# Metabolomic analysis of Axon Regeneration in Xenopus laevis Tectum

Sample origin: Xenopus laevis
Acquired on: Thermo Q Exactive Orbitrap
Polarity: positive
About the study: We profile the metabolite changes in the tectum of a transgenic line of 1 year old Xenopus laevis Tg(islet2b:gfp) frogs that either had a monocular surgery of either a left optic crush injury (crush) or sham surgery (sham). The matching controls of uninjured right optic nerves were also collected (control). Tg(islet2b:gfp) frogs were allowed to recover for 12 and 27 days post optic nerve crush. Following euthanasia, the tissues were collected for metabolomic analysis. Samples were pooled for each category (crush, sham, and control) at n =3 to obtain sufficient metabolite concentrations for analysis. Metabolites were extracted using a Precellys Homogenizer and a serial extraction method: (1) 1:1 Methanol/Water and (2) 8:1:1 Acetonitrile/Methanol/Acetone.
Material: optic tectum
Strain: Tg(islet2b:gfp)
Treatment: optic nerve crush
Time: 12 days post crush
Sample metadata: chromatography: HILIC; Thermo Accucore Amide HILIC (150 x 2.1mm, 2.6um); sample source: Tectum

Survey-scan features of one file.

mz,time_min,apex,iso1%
376.258,0.81,2.6e5,-
121.974,0.81,2.6e5,-
371.091,0.81,2.6e5,-
525.287,0.81,2.6e5,-
685.391,0.81,2.6e5,-
271.274,0.81,2.6e5,-
527.273,0.81,2.5e5,-
452.321,0.81,2.5e5,-
543.248,0.81,2.5e5,-
368.424,0.81,2.4e5,-
675.326,0.81,2.4e5,-
270.315,0.81,2.4e5,-
483.247,0.81,2.3e5,-
302.284,0.81,2.3e5,-
571.300,0.81,2.3e5,-
410.347,0.81,2.3e5,-
400.305,0.81,2.3e5,-
719.352,0.81,2.3e5,-
434.311,0.81,2.2e5,-
202.180,0.81,2.2e5,-
461.348,0.81,2.1e5,-
368.351,0.81,2.1e5,-
313.198,0.81,2.0e5,-
396.331,0.81,2.0e5,-
331.208,0.81,1.9e5,-
179.063,0.81,1.9e5,-
407.167,0.81,1.9e5,-
114.128,0.81,1.9e5,-
391.193,0.81,1.9e5,-
258.279,0.81,1.9e5,-
173.078,0.81,1.8e5,-
652.410,0.81,1.8e5,-
299.305,0.81,1.8e5,-
443.333,0.81,1.8e5,-
569.313,0.81,1.8e5,-
437.192,0.81,1.7e5,-
625.391,0.81,1.7e5,-
303.141,0.81,1.7e5,-
399.307,0.81,1.7e5,-
429.372,0.81,1.6e5,-
347.167,0.81,1.6e5,-
615.326,0.81,1.6e5,-
405.260,0.81,1.6e5,-
195.149,0.81,1.6e5,-
350.326,0.81,1.6e5,-
342.211,0.81,1.5e5,-
729.417,0.81,1.5e5,-
700.418,0.81,1.5e5,-
516.294,0.81,1.5e5,-
450.351,0.81,1.4e5,-
415.302,0.81,1.4e5,-
352.305,0.81,1.4e5,-
445.334,0.81,1.3e5,-
312.362,0.81,1.3e5,-
155.154,0.81,1.3e5,-
420.331,0.81,1.3e5,-
141.102,0.81,1.3e5,-
589.270,0.81,1.3e5,-
386.237,0.81,1.3e5,-
101.108,0.81,1.3e5,-
518.309,0.81,1.2e5,-
452.393,0.81,1.2e5,-
408.368,0.81,1.2e5,-
422.383,0.81,1.2e5,-
371.276,0.81,1.2e5,-
108.081,0.81,1.2e5,-
568.456,0.81,1.2e5,-
626.497,0.81,1.2e5,-
684.539,0.81,1.2e5,-
405.052,0.81,1.1e5,-
97.076,0.81,1.1e5,-
494.316,0.81,1.1e5,-
696.436,0.81,1.1e5,-
385.291,0.81,1.1e5,-
569.344,0.81,1.0e5,-
466.409,0.81,1.0e5,-
430.263,0.81,9.8e4,-
529.270,0.81,9.3e4,-
773.444,0.81,9.3e4,-
573.410,0.81,9.3e4,-
703.378,0.81,9.0e4,-
698.533,0.81,8.9e4,-
333.151,0.81,8.8e4,-
867.524,0.81,8.7e4,-
509.287,0.92,1.2e6,-
399.307,0.92,1.2e6,-
242.284,0.92,1.2e6,-
675.326,0.92,1.1e6,29
484.383,0.92,1.1e6,27
330.315,0.92,1.1e6,-
664.462,0.92,1.1e6,34
146.980,0.92,1.1e6,-
564.358,0.92,1.0e6,-
326.378,0.92,1.0e6,-
517.370,0.92,1.0e6,27
525.287,0.92,1.0e6,-
434.312,0.92,1.0e6,-
527.274,0.92,1.0e6,-
600.467,0.92,1.0e6,-
273.167,0.92,9.8e5,-
503.334,0.92,9.6e5,-
396.331,0.92,9.5e5,-
542.425,0.92,9.5e5,39
366.321,0.92,9.5e5,-
516.295,0.92,9.4e5,-
654.397,0.92,9.4e5,33
673.340,0.92,9.4e5,-
614.483,0.92,9.3e5,33
531.386,0.92,9.1e5,-
577.370,0.92,9.0e5,-
164.040,0.92,8.9e5,-
337.146,0.92,8.8e5,-
121.974,0.92,8.8e5,-
212.149,0.92,8.8e5,-
146.019,0.92,8.7e5,-
444.330,0.92,8.7e5,-
489.318,0.92,8.7e5,-
340.320,0.92,8.6e5,-
547.360,0.92,8.5e5,-
461.348,0.92,8.5e5,-
519.328,0.92,8.4e5,-
708.488,0.92,8.4e5,-
522.318,0.92,8.3e5,-
380.336,0.92,8.3e5,-
473.264,0.92,8.2e5,-
543.248,0.92,8.1e5,-
659.582,0.92,8.1e5,42
698.423,0.92,8.0e5,34
591.386,0.92,8.0e5,-
374.341,0.92,7.9e5,-
111.092,0.92,7.8e5,-
719.352,0.92,7.8e5,-
449.348,0.92,7.8e5,-
371.276,0.92,7.7e5,-
483.248,0.92,7.6e5,-
571.300,0.92,7.5e5,-
461.286,0.92,7.5e5,-
91.055,0.92,7.5e5,-
528.409,0.92,7.5e5,-
371.092,0.92,7.4e5,-
195.122,0.92,7.4e5,-
625.391,0.92,7.2e5,-
233.078,0.92,7.1e5,-
376.258,0.92,7.1e5,-
475.302,0.92,6.8e5,-
505.313,0.92,6.8e5,-
313.321,0.92,6.8e5,-
385.292,0.92,6.8e5,-
729.417,0.92,6.6e5,-
495.219,0.92,6.5e5,-
352.305,0.92,6.5e5,-
503.354,0.92,6.4e5,-
489.339,0.92,6.3e5,-
635.412,0.92,6.3e5,-
615.326,0.92,6.3e5,-
518.309,0.92,6.3e5,-
347.167,0.92,6.2e5,-
407.167,0.92,6.2e5,-
363.141,0.92,6.2e5,-
561.396,0.92,6.2e5,-
174.149,0.92,6.2e5,-
569.313,0.92,6.1e5,-
608.384,0.92,6.1e5,-
368.352,0.92,6.0e5,-
302.284,0.92,6.0e5,-
251.185,0.92,5.9e5,-
405.260,0.92,5.9e5,-
324.151,0.92,5.8e5,-
366.292,0.92,5.8e5,-
271.274,0.92,5.7e5,-
586.451,0.92,5.7e5,-
644.493,0.92,5.7e5,-
303.141,0.92,5.6e5,-
573.411,0.92,5.5e5,-
478.292,0.92,5.4e5,-
202.180,0.92,5.4e5,-
158.154,0.92,5.4e5,-
127.123,0.92,5.3e5,-
658.508,0.92,5.1e5,-
417.260,0.92,5.1e5,-
331.208,0.92,5.0e5,-
621.396,0.92,5.0e5,-
575.412,0.92,4.9e5,-
465.261,0.92,4.9e5,-
589.271,0.92,4.7e5,-
457.276,0.92,4.6e5,-
659.352,0.92,4.6e5,-
270.315,0.92,4.6e5,-
549.339,0.92,4.6e5,-
547.381,0.92,4.6e5,-
239.149,0.92,4.6e5,-
590.425,0.92,4.5e5,-
136.112,0.92,4.5e5,-
429.372,0.92,4.5e5,-
546.398,0.92,4.4e5,-
669.417,0.92,4.4e5,4
572.436,0.92,4.4e5,-
81.988,0.92,4.4e5,-
220.090,0.92,4.4e5,-
338.260,0.92,4.4e5,-
